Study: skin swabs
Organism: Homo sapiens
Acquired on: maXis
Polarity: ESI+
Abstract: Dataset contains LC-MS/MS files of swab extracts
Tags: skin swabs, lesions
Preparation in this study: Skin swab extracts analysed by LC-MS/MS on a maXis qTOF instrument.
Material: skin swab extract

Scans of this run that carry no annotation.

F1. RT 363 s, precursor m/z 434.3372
mass: 101.0667 | abundance: 68
mass: 123.1167 | abundance: 63
mass: 225.1839 | abundance: 108
mass: 240.2311 | abundance: 999
mass: 241.2329 | abundance: 187
mass: 269.1790 | abundance: 107
mass: 297.2472 | abundance: 59
mass: 326.1790 | abundance: 65
mass: 331.2182 | abundance: 173
mass: 355.2822 | abundance: 72
mass: 393.1611 | abundance: 182
mass: 401.1574 | abundance: 61
mass: 406.3516 | abundance: 65
mass: 411.1680 | abundance: 136

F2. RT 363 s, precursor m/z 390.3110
mass: 240.2324 | abundance: 999
mass: 241.2352 | abundance: 314
mass: 243.1607 | abundance: 88
mass: 254.2540 | abundance: 55
mass: 257.1297 | abundance: 68
mass: 273.2577 | abundance: 82
mass: 282.0130 | abundance: 53
mass: 284.2528 | abundance: 88
mass: 287.1796 | abundance: 56
mass: 303.1402 | abundance: 48
mass: 329.2246 | abundance: 86
mass: 350.1855 | abundance: 75
mass: 362.3214 | abundance: 105
mass: 363.3216 | abundance: 82

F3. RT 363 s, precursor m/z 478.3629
mass: 225.1581 | abundance: 135
mass: 229.1432 | abundance: 91
mass: 240.2338 | abundance: 772
mass: 241.2424 | abundance: 139
mass: 243.1615 | abundance: 89
mass: 244.1740 | abundance: 91
mass: 331.2303 | abundance: 212
mass: 341.2676 | abundance: 312
mass: 399.3155 | abundance: 138
mass: 421.2192 | abundance: 172
mass: 434.3502 | abundance: 88
mass: 437.1882 | abundance: 999
mass: 438.1960 | abundance: 374
mass: 447.6730 | abundance: 90

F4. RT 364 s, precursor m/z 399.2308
mass: 89.0594 | abundance: 56
mass: 133.0853 | abundance: 120
mass: 151.0967 | abundance: 374
mass: 319.2845 | abundance: 999
mass: 320.2872 | abundance: 189

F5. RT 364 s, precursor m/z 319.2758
mass: 85.0990 | abundance: 94
mass: 89.0597 | abundance: 547
mass: 107.0724 | abundance: 129
mass: 113.1302 | abundance: 72
mass: 133.0852 | abundance: 376
mass: 151.0963 | abundance: 999
mass: 152.1010 | abundance: 63
mass: 213.2176 | abundance: 132
mass: 257.2512 | abundance: 106
mass: 272.2595 | abundance: 150
mass: 273.2219 | abundance: 265
mass: 274.2237 | abundance: 178
mass: 275.2367 | abundance: 62
mass: 301.2116 | abundance: 148

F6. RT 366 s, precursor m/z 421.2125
mass: 341.2664 | abundance: 999
mass: 342.2702 | abundance: 238
mass: 343.2685 | abundance: 42

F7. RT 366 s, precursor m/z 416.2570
mass: 89.0595 | abundance: 88
mass: 133.0860 | abundance: 45
mass: 151.0956 | abundance: 272
mass: 152.0994 | abundance: 37
mass: 254.2487 | abundance: 79
mass: 319.2836 | abundance: 999
mass: 320.2866 | abundance: 244
mass: 336.3153 | abundance: 81
mass: 337.3156 | abundance: 44
mass: 369.1604 | abundance: 56
mass: 370.1656 | abundance: 42

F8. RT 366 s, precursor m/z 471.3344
mass: 175.1510 | abundance: 212
mass: 189.1668 | abundance: 232
mass: 201.1648 | abundance: 285
mass: 219.1751 | abundance: 719
mass: 220.1772 | abundance: 243
mass: 237.1852 | abundance: 212
mass: 247.1673 | abundance: 567
mass: 261.1838 | abundance: 344
mass: 327.2290 | abundance: 276
mass: 407.3286 | abundance: 294
mass: 425.3461 | abundance: 298
mass: 435.3255 | abundance: 846
mass: 453.3342 | abundance: 999
mass: 454.3430 | abundance: 282

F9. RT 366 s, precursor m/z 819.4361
mass: 221.0651 | abundance: 83
mass: 341.2653 | abundance: 999
mass: 342.2693 | abundance: 262
mass: 343.2747 | abundance: 79
mass: 385.2901 | abundance: 111
mass: 386.3070 | abundance: 121
mass: 421.2264 | abundance: 671
mass: 422.2245 | abundance: 65
mass: 423.2201 | abundance: 77
mass: 481.2055 | abundance: 102
mass: 497.1877 | abundance: 80
mass: 503.2025 | abundance: 64
mass: 633.5974 | abundance: 70
mass: 693.1850 | abundance: 66

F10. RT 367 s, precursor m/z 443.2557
mass: 89.0605 | abundance: 46
mass: 133.0859 | abundance: 63
mass: 177.1107 | abundance: 33
mass: 195.1228 | abundance: 143
mass: 363.3100 | abundance: 999
mass: 364.3143 | abundance: 232

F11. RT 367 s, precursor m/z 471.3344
mass: 189.1644 | abundance: 295
mass: 201.1638 | abundance: 703
mass: 219.1739 | abundance: 537
mass: 220.1773 | abundance: 270
mass: 229.1960 | abundance: 218
mass: 247.1740 | abundance: 336
mass: 261.1897 | abundance: 266
mass: 327.2312 | abundance: 355
mass: 407.3305 | abundance: 556
mass: 409.3390 | abundance: 235
mass: 425.3423 | abundance: 302
mass: 435.3264 | abundance: 575
mass: 453.3353 | abundance: 999
mass: 454.3425 | abundance: 244

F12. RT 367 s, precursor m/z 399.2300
mass: 113.1330 | abundance: 72
mass: 133.0852 | abundance: 71
mass: 151.0899 | abundance: 81
mass: 177.1156 | abundance: 63
mass: 228.1094 | abundance: 91
mass: 257.2544 | abundance: 81
mass: 298.1874 | abundance: 68
mass: 319.2840 | abundance: 999
mass: 320.2871 | abundance: 190
mass: 321.2970 | abundance: 85
mass: 335.1873 | abundance: 104
mass: 342.2166 | abundance: 87
mass: 373.1898 | abundance: 69
mass: 381.4063 | abundance: 71
